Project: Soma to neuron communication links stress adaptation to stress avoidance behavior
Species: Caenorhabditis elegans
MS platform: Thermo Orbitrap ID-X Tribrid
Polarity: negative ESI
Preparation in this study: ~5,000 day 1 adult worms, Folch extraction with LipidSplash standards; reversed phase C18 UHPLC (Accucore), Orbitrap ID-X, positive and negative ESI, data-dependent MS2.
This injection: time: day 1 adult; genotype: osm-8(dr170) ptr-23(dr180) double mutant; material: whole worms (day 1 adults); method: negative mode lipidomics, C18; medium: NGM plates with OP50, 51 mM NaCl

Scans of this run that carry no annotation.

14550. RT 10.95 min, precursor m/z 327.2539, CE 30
# 50-100%
327.2562
# 20-50%
59.0139,309.2478
# 5-20%
87.0087,107.0328,251.2467,278.8187

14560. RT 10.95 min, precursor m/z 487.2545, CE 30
# 50-100%
59.0139
# 20-50%
179.8946,249.9551,407.8724

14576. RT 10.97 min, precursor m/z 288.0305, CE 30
# 50-100%
59.0138
# 5-20%
203.9731,227.9736
# 0-5%
184.1021,185.9624,195.7903,228.9807

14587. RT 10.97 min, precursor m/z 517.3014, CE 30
# 50-100%
59.0139
# 20-50%
99.0454,110.8488,138.0203,260.2571,457.2880,490.8451

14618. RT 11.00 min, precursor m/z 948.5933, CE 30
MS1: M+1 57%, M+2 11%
# 50-100%
141.0169
# 5-20%
120.1717,144.2979,190.0465

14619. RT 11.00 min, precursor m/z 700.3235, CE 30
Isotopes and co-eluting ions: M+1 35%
# 50-100%
251.2019,253.2179,267.2328,268.2366,281.2495,282.2531
# 20-50%
252.2059,269.2450,425.7027,481.0731
# 5-20%
247.8442

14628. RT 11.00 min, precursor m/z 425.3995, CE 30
# 50-100%
59.0139,425.4006

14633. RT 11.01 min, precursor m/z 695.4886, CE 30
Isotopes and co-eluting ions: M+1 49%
# 50-100%
188.9639,248.9979,294.6754,554.9269

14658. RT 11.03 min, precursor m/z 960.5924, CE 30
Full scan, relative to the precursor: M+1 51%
# 50-100%
141.0167
# 5-20%
301.2181,725.7017,943.7740
# 0-5%
659.4506

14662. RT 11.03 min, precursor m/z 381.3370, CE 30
# 50-100%
381.3405
# 5-20%
54.9136,225.1499,275.9399,327.2447

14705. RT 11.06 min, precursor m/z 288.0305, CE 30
# 50-100%
59.0138
# 5-20%
185.9632,203.9725,227.9725
# 0-5%
65.0750,228.9803,254.9574

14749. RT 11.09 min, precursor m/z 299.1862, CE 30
# 50-100%
59.0138,299.1883
# 20-50%
57.0346,87.0087,236.1902,238.8046

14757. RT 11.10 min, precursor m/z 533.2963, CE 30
# 50-100%
59.0138,154.9562,180.6695
# 20-50%
74.4679,81.3566,82.2234,405.4164

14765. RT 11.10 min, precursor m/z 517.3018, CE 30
# 50-100%
59.0139
# 20-50%
82.9179,98.8903,113.0608

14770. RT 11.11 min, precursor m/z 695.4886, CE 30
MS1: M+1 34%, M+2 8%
# 50-100%
409.9955,444.6983

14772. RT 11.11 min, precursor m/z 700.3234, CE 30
# 50-100%
267.2327,281.2486
# 20-50%
268.2365,282.2522
# 5-20%
110.9853,253.2182
# 0-5%
167.0114,279.2329,281.2094,282.2902,293.9445,295.2645,312.2896,319.0808,417.2421,435.2492,436.2506

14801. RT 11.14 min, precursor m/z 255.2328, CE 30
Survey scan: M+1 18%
# 50-100%
255.2325
# 0-5%
87.0086

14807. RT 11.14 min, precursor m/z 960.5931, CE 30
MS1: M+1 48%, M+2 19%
# 50-100%
141.0168
# 5-20%
301.2177
# 0-5%
522.6022,669.8312

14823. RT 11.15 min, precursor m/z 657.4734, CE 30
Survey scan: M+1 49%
# 50-100%
89.0252,120.0576,236.8757,246.0305,250.2165,322.1597,334.7502,615.1146

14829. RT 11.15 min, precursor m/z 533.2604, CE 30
# 50-100%
59.0138
# 20-50%
67.9833,97.0662,241.9237

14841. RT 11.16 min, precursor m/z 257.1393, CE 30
# 50-100%
257.1411
# 20-50%
57.0347,59.0136,87.0086,153.0919,155.0708,195.1763,197.0836

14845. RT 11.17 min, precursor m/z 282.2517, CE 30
# 50-100%
282.2518
# 5-20%
96.8546,144.0138,189.9480

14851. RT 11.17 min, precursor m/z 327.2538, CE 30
# 50-100%
327.2568
# 20-50%
59.0138
# 5-20%
59.6809,67.2608,113.0613

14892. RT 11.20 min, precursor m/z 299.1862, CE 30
# 50-100%
59.0138,87.0086,299.1891
# 20-50%
217.0044,229.9000,274.8566,281.2116

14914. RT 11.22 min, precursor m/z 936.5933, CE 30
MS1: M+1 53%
# 50-100%
141.0167
# 5-20%
138.2386,362.4719
# 0-5%
125.5432,307.9271,833.2042

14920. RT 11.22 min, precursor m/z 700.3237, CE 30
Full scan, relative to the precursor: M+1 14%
# 50-100%
253.2179,265.2184,267.2330,279.2341,281.2478
# 20-50%
269.2473,282.2504,295.2635
# 5-20%
119.1330,186.8707,263.9879,403.6998

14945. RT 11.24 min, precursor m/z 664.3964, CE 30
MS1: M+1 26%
# 50-100%
359.1852
# 5-20%
77.9491,97.6615,360.1902

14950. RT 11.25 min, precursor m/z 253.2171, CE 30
# 50-100%
209.1548,253.2166

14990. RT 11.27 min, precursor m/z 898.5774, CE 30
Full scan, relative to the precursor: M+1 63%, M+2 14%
# 50-100%
141.0168
# 5-20%
324.4002,388.2567,562.2769,840.7369

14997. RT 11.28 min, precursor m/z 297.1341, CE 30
# 50-100%
268.0972

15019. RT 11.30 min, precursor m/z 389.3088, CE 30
# 50-100%
59.0138
# 5-20%
64.3635,98.6599,202.8584
# 0-5%
72.0367

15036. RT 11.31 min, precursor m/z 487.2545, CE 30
# 50-100%
59.0139
# 20-50%
87.0090,90.0460,112.0178

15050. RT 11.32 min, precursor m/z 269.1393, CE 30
# 50-100%
72.9932

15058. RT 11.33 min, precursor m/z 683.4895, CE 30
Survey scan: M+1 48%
# 50-100%
84.4085,87.0671,255.6283

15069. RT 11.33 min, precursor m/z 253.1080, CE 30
# 50-100%
209.1547
# 5-20%
171.9231,253.1114

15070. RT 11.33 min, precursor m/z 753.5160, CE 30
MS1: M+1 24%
# 50-100%
269.2502,270.2535,301.2173,302.2226,303.2225
# 20-50%
91.0315,271.2592,277.2166,334.8198,381.3225

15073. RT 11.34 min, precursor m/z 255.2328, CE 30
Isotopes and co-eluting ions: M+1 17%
# 50-100%
255.2325
# 0-5%
87.0085

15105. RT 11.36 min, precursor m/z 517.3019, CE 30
# 50-100%
59.0139,214.8125
# 20-50%
55.7078,66.5339,152.6250

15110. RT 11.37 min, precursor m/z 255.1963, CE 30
# 50-100%
255.1970
# 5-20%
101.8771

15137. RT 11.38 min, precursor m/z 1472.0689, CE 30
# 50-100%
267.2324
# 20-50%
241.2181,268.2356,688.4911,689.4996
# 5-20%
253.2176

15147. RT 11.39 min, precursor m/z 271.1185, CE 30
# 50-100%
271.1203
# 20-50%
59.0139,80.0352,97.0652,213.1494,224.8548,227.1305

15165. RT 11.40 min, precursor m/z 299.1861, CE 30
# 50-100%
59.0138,299.1885
# 20-50%
99.0452,212.0851,297.2118

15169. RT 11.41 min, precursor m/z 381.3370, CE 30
# 50-100%
381.3408
# 5-20%
164.0335,190.0091,203.0964

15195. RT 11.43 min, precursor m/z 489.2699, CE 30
# 50-100%
59.0139
# 20-50%
87.0088,145.0506,159.1683,208.0975,346.8298,356.7864

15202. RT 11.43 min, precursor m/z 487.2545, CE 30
# 50-100%
59.0139
# 20-50%
66.0773,72.1114,81.6277,178.2884,202.4124

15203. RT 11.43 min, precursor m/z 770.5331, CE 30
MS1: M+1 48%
# 50-100%
279.2328
# 20-50%
280.2359,281.2468,283.2638,770.5422
# 5-20%
253.2173,267.2338,282.2523,688.5001
# 0-5%
152.9975,168.0432,172.2210,252.7343,255.2340,278.1207,415.4398,508.3047

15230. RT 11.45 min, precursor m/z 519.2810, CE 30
# 50-100%
59.0136,97.0660,203.9987,359.7138
# 20-50%
219.0746,438.2986,459.7523

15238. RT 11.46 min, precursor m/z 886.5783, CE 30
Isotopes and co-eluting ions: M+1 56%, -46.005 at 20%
# 50-100%
141.0169
# 5-20%
96.1547,147.8632,156.3261,220.6086,664.5753

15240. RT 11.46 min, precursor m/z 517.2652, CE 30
# 50-100%
59.0138
# 20-50%
97.0662,113.0604,391.8800

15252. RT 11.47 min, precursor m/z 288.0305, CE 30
# 50-100%
59.0138
# 5-20%
185.9629,203.9731,227.9730
# 0-5%
60.0174,84.1208,172.1366,177.0330,228.9805

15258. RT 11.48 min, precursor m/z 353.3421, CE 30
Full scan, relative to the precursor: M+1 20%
# 50-100%
353.3438
# 0-5%
85.8474

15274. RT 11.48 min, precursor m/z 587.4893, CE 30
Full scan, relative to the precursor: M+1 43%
# 50-100%
71.8388,81.5233,103.0175,116.1880

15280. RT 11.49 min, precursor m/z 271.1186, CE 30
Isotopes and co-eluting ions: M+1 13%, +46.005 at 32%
# 50-100%
271.1205
# 20-50%
59.0139,87.0088,227.1291
# 5-20%
86.8880

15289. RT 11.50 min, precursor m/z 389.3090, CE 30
# 50-100%
59.0138
# 5-20%
87.0086,99.0454,142.0104

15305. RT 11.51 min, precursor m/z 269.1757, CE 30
# 50-100%
269.1772
# 20-50%
57.0348

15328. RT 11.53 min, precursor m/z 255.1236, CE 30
# 50-100%
52.9516,255.1250

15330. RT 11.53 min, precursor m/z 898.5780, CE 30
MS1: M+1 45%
# 50-100%
141.0168
# 5-20%
267.2324
# 0-5%
254.9714,330.3098,555.9916,695.4349

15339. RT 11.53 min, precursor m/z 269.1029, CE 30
# 50-100%
57.0344

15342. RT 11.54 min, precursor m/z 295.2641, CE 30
# 50-100%
295.2654
# 5-20%
69.3451

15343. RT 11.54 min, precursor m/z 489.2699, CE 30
# 50-100%
59.0139
# 20-50%
63.0250,88.9802,235.8074

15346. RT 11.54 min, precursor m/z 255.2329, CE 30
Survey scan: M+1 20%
# 50-100%
255.2324
# 5-20%
255.1968
# 0-5%
255.1236,255.1619,255.2595

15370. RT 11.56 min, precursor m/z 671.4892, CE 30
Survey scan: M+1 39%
# 50-100%
78.9290,84.2981,95.7324,122.6541,205.3556

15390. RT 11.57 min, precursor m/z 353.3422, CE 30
# 50-100%
66.8913,232.1606,232.1901

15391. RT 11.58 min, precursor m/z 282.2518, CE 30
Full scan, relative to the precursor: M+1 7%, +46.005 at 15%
# 50-100%
282.2519
# 5-20%
50.3897,75.1657,104.7488,114.5756,277.6677

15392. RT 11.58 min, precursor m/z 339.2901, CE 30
# 50-100%
339.2909
# 5-20%
139.0583

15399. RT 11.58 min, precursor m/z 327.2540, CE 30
# 50-100%
59.0139
# 20-50%
113.0601,309.2444

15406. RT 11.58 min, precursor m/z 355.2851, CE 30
# 50-100%
59.0137,355.2881
# 20-50%
136.9675,155.1263

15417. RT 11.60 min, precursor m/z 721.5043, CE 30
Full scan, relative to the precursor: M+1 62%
# 50-100%
77.7406,134.8718,137.6321,153.3199,389.0307

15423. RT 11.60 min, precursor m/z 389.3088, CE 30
# 50-100%
59.0138
# 5-20%
51.8960,57.0347,87.0090

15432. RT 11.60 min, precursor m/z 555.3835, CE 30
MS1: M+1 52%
# 50-100%
555.3851
# 0-5%
59.0138,59.8935,61.7100,66.7004,108.2461,121.7173,235.6495

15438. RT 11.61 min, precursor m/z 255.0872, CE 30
# 50-100%
123.0809

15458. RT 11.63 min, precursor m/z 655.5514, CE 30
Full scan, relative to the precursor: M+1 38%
# 50-100%
81.3470,124.3279,141.9693,183.8907

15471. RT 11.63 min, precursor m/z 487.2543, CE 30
# 50-100%
59.0138
# 20-50%
72.9284,87.0090,97.0661,143.0717,146.0746,146.9266,174.1166,395.4424,484.1908

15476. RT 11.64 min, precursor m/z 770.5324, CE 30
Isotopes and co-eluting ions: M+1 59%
# 50-100%
267.2333
# 20-50%
279.2344,295.2651,770.5362
# 5-20%
194.1761,282.2585
